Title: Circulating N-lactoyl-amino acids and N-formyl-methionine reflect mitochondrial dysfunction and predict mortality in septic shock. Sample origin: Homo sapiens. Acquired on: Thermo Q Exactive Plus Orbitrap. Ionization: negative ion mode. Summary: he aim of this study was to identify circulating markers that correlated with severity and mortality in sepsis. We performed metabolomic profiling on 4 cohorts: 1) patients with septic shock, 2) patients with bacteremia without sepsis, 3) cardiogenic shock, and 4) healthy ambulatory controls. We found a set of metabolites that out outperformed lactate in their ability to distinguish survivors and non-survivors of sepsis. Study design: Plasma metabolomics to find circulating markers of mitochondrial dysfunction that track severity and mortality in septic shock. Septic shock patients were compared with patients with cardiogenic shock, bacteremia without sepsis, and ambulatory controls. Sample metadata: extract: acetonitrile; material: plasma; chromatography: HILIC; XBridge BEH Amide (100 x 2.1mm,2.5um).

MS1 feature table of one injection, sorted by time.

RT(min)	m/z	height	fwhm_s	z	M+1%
1.45	125.900	8.3e5	7	-	-
1.45	82.030	7.4e5	6	-	-
1.45	464.049	6.0e5	3	-	-
1.45	269.212	5.4e5	11	1	21
1.45	266.009	5.2e5	5	-	-
1.45	132.868	5.1e5	7	-	-
1.45	239.092	5.0e5	5	-	-
1.45	225.060	4.7e5	3	-	-
1.45	419.208	4.3e5	5	-	-
1.45	158.871	4.0e5	6	-	-
1.45	258.044	3.9e5	5	-	-
1.45	296.231	3.8e5	5	-	-
1.45	185.155	3.5e5	7	-	-
1.45	127.897	3.2e5	5	-	-
1.45	443.175	2.4e5	3	-	-
1.45	206.997	2.3e5	3	-	-
1.45	593.479	1.9e5	7	-	-
1.45	223.134	1.3e5	5	-	-
1.45	107.037	1.0e5	7	-	-
1.47	399.132	1.2e6	5	-	-
1.47	181.102	1.0e6	7	1	17
1.47	220.077	8.2e5	6	-	-
1.47	103.981	5.5e5	6	-	-
1.47	225.070	5.2e5	6	-	-
1.47	892.608	4.7e5	5	1	42
1.47	640.289	4.2e5	5	1	38
1.47	130.931	4.0e5	8	-	-
1.47	852.613	3.8e5	5	-	-
1.47	336.137	3.7e5	5	-	-
1.47	267.197	3.4e5	7	-	-
1.47	329.176	3.2e5	6	-	-
1.47	359.187	3.2e5	7	-	-
1.47	104.989	2.4e5	5	-	-
1.47	340.095	2.4e5	5	-	-
1.47	315.081	1.9e5	5	-	-
1.49	868.607	1.3e6	6	1	52
1.49	866.591	1.0e6	5	1	42
1.49	142.051	9.8e5	6	-	-
1.49	421.153	6.8e5	8	-	-
1.49	181.992	5.4e5	7	-	-
1.49	479.195	5.3e5	5	-	-
1.49	452.314	3.1e5	5	-	-
1.49	179.108	2.2e5	10	-	-
1.49	426.297	2.1e5	5	-	-
1.49	219.139	1.7e5	5	-	-
1.49	414.132	1.4e5	6	-	-
1.49	181.135	1.4e5	5	-	-
1.49	93.400	1.4e5	6	-	-
1.49	291.197	1.3e5	5	-	-
1.49	851.593	1.3e5	7	-	-
1.51	157.087	1.2e6	6	-	-
1.51	241.181	8.6e5	8	-	-
1.51	236.105	6.9e5	6	-	-
1.51	257.064	6.3e5	6	1	17
1.51	342.204	4.7e5	5	-	-
1.51	173.072	4.0e5	8	-	-
1.51	630.320	3.9e5	5	-	-
1.51	573.241	3.3e5	6	1	46
1.51	823.561	3.1e5	7	1	51
1.51	838.561	3.0e5	5	1	59
1.51	404.208	2.5e5	5	-	-
1.51	162.020	2.4e5	6	-	-
1.51	132.929	2.1e5	8	-	-
1.51	213.074	1.9e5	5	-	-
1.51	309.171	1.9e5	7	-	-
1.51	180.067	1.9e5	6	-	-
1.51	220.147	1.7e5	5	-	-
1.51	152.986	1.6e5	8	-	-
1.51	450.298	1.4e5	5	-	-
1.51	265.181	9.8e4	6	-	-
1.51	205.123	8.3e4	5	-	-
1.53	239.165	1.1e6	6	1	12
1.53	213.063	8.9e5	6	-	-
1.53	110.036	7.3e5	9	-	-
1.53	790.536	7.3e5	5	1	56
1.53	748.529	7.2e5	5	1	42
1.53	435.203	5.4e5	6	-	-
1.53	722.513	5.4e5	6	1	48
1.53	746.513	5.4e5	5	1	50
1.53	750.544	3.6e5	6	1	51
1.53	231.075	3.4e5	6	-	-
1.53	774.544	3.3e5	5	1	44
1.53	216.063	3.0e5	8	-	-
1.53	192.981	2.9e5	8	-	-
1.53	191.108	2.3e5	13	-	-
1.53	788.521	2.2e5	5	-	-
1.53	776.559	2.0e5	5	-	-
1.53	283.109	1.9e5	16	-	-
1.53	772.529	1.8e5	5	-	-
1.53	825.577	1.5e5	9	-	-
1.53	473.348	1.4e5	5	-	-
1.53	410.137	8.5e4	6	-	-
1.53	287.223	8.0e4	8	-	-
1.53	203.997	7.6e4	6	-	-
1.55	799.561	7.1e5	8	1	49
1.55	400.116	5.4e5	7	-	-
1.55	425.255	4.5e5	8	-	-
1.55	814.561	4.3e5	7	1	54
1.55	284.223	3.9e5	5	-	-
1.55	155.071	3.8e5	8	-	-
